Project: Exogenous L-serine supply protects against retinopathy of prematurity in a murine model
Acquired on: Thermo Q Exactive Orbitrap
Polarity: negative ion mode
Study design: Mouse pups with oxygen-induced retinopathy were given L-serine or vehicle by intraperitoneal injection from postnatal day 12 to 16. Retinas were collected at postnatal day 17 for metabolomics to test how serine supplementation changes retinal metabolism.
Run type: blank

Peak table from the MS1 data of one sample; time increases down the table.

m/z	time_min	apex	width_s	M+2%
147.019	0.12	2.3e4	12	-
138.018	0.12	2.2e4	7	-
158.125	0.15	2.0e4	9	-
234.931	0.15	1.4e4	13	-
234.157	0.15	7.4e3	7	-
94.996	0.17	3.1e4	17	-
163.111	0.17	2.4e4	22	-
96.984	0.17	2.0e4	58	-
256.960	0.17	1.8e4	13	-
208.933	0.17	1.7e4	15	-
117.927	0.17	1.5e4	23	-
370.868	0.17	1.4e4	11	-
195.905	0.17	1.2e4	21	-
205.158	0.17	1.1e4	9	-
234.920	0.17	1.1e4	10	-
235.169	0.17	1.1e4	10	-
255.306	0.17	1.0e4	34	-
210.913	0.17	9.7e3	9	-
162.959	0.17	9.0e3	7	-
155.945	0.20	3.1e4	42	-
94.963	0.20	2.4e4	18	-
214.832	0.20	2.4e4	25	-
212.833	0.20	1.8e4	48	-
471.117	0.20	1.3e4	27	-
235.952	0.20	1.2e4	7	-
293.890	0.20	1.2e4	19	-
203.833	0.20	1.0e4	11	-
294.887	0.20	8.1e3	13	-
134.972	0.22	1.4e4	43	-
221.030	0.22	1.2e4	15	-
293.178	0.22	1.1e4	10	-
295.263	0.22	5.8e3	11	-
114.913	0.22	5.7e3	7	-
94.962	0.24	2.8e4	15	-
176.928	0.27	1.4e4	22	-
86.032	0.27	9.5e3	14	-
314.167	0.27	9.0e3	7	-
118.992	0.27	8.0e3	15	-
97.003	0.29	1.8e4	37	-
88.492	0.29	1.1e4	5	-
